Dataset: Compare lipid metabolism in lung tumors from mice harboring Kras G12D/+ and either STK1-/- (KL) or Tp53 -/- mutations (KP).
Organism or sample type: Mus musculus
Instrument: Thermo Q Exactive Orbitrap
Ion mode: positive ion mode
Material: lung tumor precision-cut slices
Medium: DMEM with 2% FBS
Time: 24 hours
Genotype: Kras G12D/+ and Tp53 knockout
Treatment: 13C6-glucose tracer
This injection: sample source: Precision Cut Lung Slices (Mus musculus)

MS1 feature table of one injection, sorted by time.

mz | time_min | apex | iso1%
570.557 | 10.71 | 9.4e5 | 53
908.524 | 10.71 | 7.7e5 | -
838.558 | 10.72 | 3.7e6 | 46
821.532 | 10.72 | 3.3e6 | 45
1441.994 | 10.72 | 3.2e6 | 68
785.510 | 10.72 | 3.1e6 | 47
741.537 | 10.72 | 2.9e6 | 49
905.513 | 10.72 | 2.7e6 | 57
667.500 | 10.72 | 2.1e6 | 34
664.490 | 10.72 | 1.8e6 | 45
1766.057 | 10.72 | 1.5e6 | 83
1448.014 | 10.72 | 1.4e6 | 66
750.506 | 10.72 | 1.2e6 | 35
882.753 | 10.72 | 1.1e6 | 54
896.576 | 10.72 | 9.1e5 | -
803.521 | 10.73 | 6.3e6 | 51
909.588 | 10.73 | 2.5e6 | 49
922.776 | 10.73 | 2.2e6 | -
753.574 | 10.73 | 2.0e6 | 77
753.516 | 10.73 | 1.9e6 | -
892.562 | 10.73 | 1.8e6 | 46
724.510 | 10.73 | 1.8e6 | -
749.542 | 10.73 | 1.3e6 | 50
913.601 | 10.73 | 1.2e6 | 42
902.817 | 10.73 | 9.3e5 | -
844.579 | 10.73 | 8.7e5 | -
810.544 | 10.74 | 8.0e5 | -
587.503 | 10.74 | 1.2e6 | 43
797.532 | 10.74 | 9.3e5 | -
898.582 | 10.74 | 8.2e5 | -
954.838 | 10.74 | 8.2e5 | -
746.532 | 10.75 | 2.7e6 | 45
1694.058 | 10.75 | 2.5e6 | 93
750.564 | 10.75 | 1.7e6 | 54
861.588 | 10.75 | 1.7e6 | 31
1742.057 | 10.75 | 1.7e6 | 113
874.582 | 10.75 | 1.4e6 | 42
777.573 | 10.75 | 1.2e6 | 46
632.532 | 10.75 | 1.1e6 | -
634.480 | 10.75 | 9.4e5 | 60
955.842 | 10.75 | 9.2e5 | -
688.489 | 10.75 | 9.2e5 | 43
1556.025 | 10.75 | 7.9e5 | 129
782.568 | 10.75 | 7.4e5 | -
885.588 | 10.76 | 4.4e6 | 42
755.521 | 10.76 | 4.0e6 | 36
868.562 | 10.76 | 3.7e6 | 52
614.553 | 10.76 | 3.0e6 | 42
1718.057 | 10.76 | 3.0e6 | 95
774.563 | 10.76 | 2.9e6 | 34
865.552 | 10.76 | 2.7e6 | 50
773.532 | 10.76 | 2.4e6 | 43
779.523 | 10.76 | 2.3e6 | -
709.530 | 10.76 | 1.9e6 | 51
945.772 | 10.76 | 1.5e6 | -
931.793 | 10.76 | 1.4e6 | -
555.292 | 10.76 | 1.4e6 | 35
609.536 | 10.76 | 1.3e6 | -
874.785 | 10.76 | 1.1e6 | -
893.616 | 10.76 | 1.0e6 | 47
878.798 | 10.76 | 1.0e6 | 37
848.576 | 10.76 | 9.6e5 | 44
607.530 | 10.76 | 8.9e5 | -
1580.026 | 10.76 | 8.1e5 | 94
865.601 | 10.76 | 7.4e5 | -
729.516 | 10.77 | 5.6e6 | 40
737.511 | 10.77 | 3.5e6 | -
612.546 | 10.77 | 3.2e6 | -
610.539 | 10.77 | 2.9e6 | 58
608.533 | 10.77 | 2.0e6 | -
844.562 | 10.77 | 1.9e6 | 51
664.602 | 10.77 | 1.8e6 | 60
713.543 | 10.77 | 1.7e6 | -
889.602 | 10.77 | 1.6e6 | 52
790.559 | 10.77 | 1.4e6 | -
1670.057 | 10.77 | 1.2e6 | 102
715.550 | 10.77 | 1.2e6 | 39
773.616 | 10.77 | 1.1e6 | -
858.579 | 10.77 | 8.2e5 | -
733.529 | 10.77 | 7.7e5 | -
1184.770 | 10.78 | 2.3e6 | 63
872.576 | 10.78 | 1.8e6 | 48
616.560 | 10.78 | 1.5e6 | 36
606.526 | 10.78 | 1.2e6 | -
804.539 | 10.78 | 1.1e6 | -
884.585 | 10.78 | 1.1e6 | -
857.514 | 10.79 | 2.6e6 | 36
881.514 | 10.79 | 2.5e6 | 54
952.832 | 10.79 | 2.0e6 | -
885.809 | 10.79 | 1.6e6 | 38
767.596 | 10.79 | 1.3e6 | 48
770.532 | 10.79 | 1.2e6 | 61
908.805 | 10.79 | 9.0e5 | -
875.788 | 10.79 | 7.7e5 | 46
512.467 | 10.80 | 6.4e6 | 31
647.422 | 10.80 | 3.8e6 | 47
613.549 | 10.80 | 1.5e6 | -
972.790 | 10.80 | 1.1e6 | -
893.674 | 10.80 | 9.3e5 | 57
893.826 | 10.80 | 7.8e5 | -
714.546 | 10.80 | 7.3e5 | -
699.543 | 10.80 | 7.3e5 | -
734.496 | 10.81 | 3.3e6 | 46
735.575 | 10.81 | 1.8e6 | 44
733.570 | 10.81 | 1.4e6 | -
687.542 | 10.81 | 1.3e6 | -
665.432 | 10.81 | 1.2e6 | -
540.498 | 10.81 | 1.0e6 | -
729.555 | 10.81 | 1.0e6 | -
657.234 | 10.81 | 9.6e5 | -
732.567 | 10.81 | 7.6e5 | -
801.536 | 10.81 | 6.1e6 | 48
537.487 | 10.81 | 3.4e6 | 35
817.498 | 10.81 | 2.3e6 | 45
636.546 | 10.81 | 2.2e6 | 54
634.539 | 10.81 | 1.4e6 | -
826.590 | 10.81 | 1.1e6 | 70
635.543 | 10.81 | 1.0e6 | -
731.562 | 10.81 | 9.2e5 | -
739.590 | 10.81 | 7.5e5 | -
926.574 | 10.82 | 2.7e6 | 63
811.522 | 10.82 | 2.3e6 | -
638.553 | 10.82 | 2.0e6 | 44
828.596 | 10.82 | 1.6e6 | 44
910.552 | 10.82 | 1.1e6 | -
1590.023 | 10.82 | 9.1e5 | 87
832.610 | 10.82 | 7.9e5 | -
800.580 | 10.83 | 1.3e6 | -
1566.023 | 10.83 | 1.1e6 | -
824.582 | 10.83 | 9.4e5 | 69
730.559 | 10.83 | 7.4e5 | -
728.511 | 10.83 | 7.4e5 | -
1548.045 | 10.84 | 2.4e6 | 86
828.563 | 10.84 | 1.7e6 | 41
1606.041 | 10.84 | 1.3e6 | 113
793.559 | 10.84 | 1.3e6 | -
845.590 | 10.84 | 1.2e6 | -
1630.041 | 10.84 | 1.0e6 | 108
1542.026 | 10.85 | 5.7e6 | 89
774.526 | 10.85 | 3.9e6 | -
909.548 | 10.85 | 1.7e6 | -
1609.056 | 10.85 | 1.5e6 | 75
1582.040 | 10.85 | 1.1e6 | 73
1506.067 | 10.85 | 9.7e5 | 94
1656.053 | 10.85 | 9.0e5 | -
1559.050 | 10.85 | 8.7e5 | 104
929.584 | 10.85 | 8.3e5 | 60
807.569 | 10.85 | 7.4e5 | -
588.546 | 10.86 | 7.6e6 | 49
586.539 | 10.86 | 6.9e6 | 42
780.596 | 10.86 | 2.9e6 | 68
1524.045 | 10.86 | 2.8e6 | 76
585.536 | 10.86 | 2.2e6 | -
784.609 | 10.86 | 2.0e6 | -
776.583 | 10.86 | 1.5e6 | 76
583.529 | 10.86 | 1.4e6 | -
1567.028 | 10.86 | 9.6e5 | 60
759.556 | 10.86 | 8.9e5 | -
766.579 | 10.86 | 8.3e5 | -
1555.019 | 10.86 | 8.2e5 | 58
794.562 | 10.87 | 8.2e6 | 42
1500.046 | 10.87 | 6.3e6 | 82
1518.026 | 10.87 | 6.1e6 | 77
590.553 | 10.87 | 6.0e6 | 45
777.536 | 10.87 | 4.9e6 | 45
592.560 | 10.87 | 4.4e6 | 33
584.532 | 10.87 | 3.4e6 | -
769.559 | 10.87 | 2.2e6 | -
778.590 | 10.87 | 2.0e6 | 74
1516.006 | 10.87 | 1.7e6 | 96
1511.047 | 10.87 | 1.7e6 | 104
594.566 | 10.87 | 1.3e6 | -
1535.050 | 10.87 | 1.1e6 | 96
1510.079 | 10.87 | 1.1e6 | -
804.595 | 10.87 | 8.6e5 | 66
1517.072 | 10.87 | 8.5e5 | 90
1449.016 | 10.87 | 8.0e5 | 106
802.593 | 10.87 | 7.8e5 | -
629.532 | 10.88 | 5.6e6 | 29
770.502 | 10.88 | 3.0e6 | -
792.556 | 10.88 | 3.0e6 | -
750.563 | 10.88 | 2.9e6 | -
582.526 | 10.88 | 2.0e6 | -
538.482 | 10.88 | 1.9e6 | 45
1632.056 | 10.88 | 1.7e6 | 116
761.563 | 10.88 | 1.6e6 | 72
1608.054 | 10.88 | 1.4e6 | -
806.565 | 10.88 | 1.1e6 | -
767.583 | 10.88 | 9.8e5 | 41
760.560 | 10.88 | 7.9e5 | -
711.495 | 10.88 | 7.5e5 | -
889.561 | 10.88 | 2.7e6 | 36
887.555 | 10.88 | 2.4e6 | -
613.481 | 10.88 | 1.4e6 | 60
615.488 | 10.89 | 1.3e6 | 50
894.578 | 10.89 | 1.0e6 | 59
912.608 | 10.89 | 8.1e5 | -
905.584 | 10.90 | 7.3e6 | 52
769.498 | 10.90 | 6.0e6 | -
611.474 | 10.90 | 2.8e6 | 55
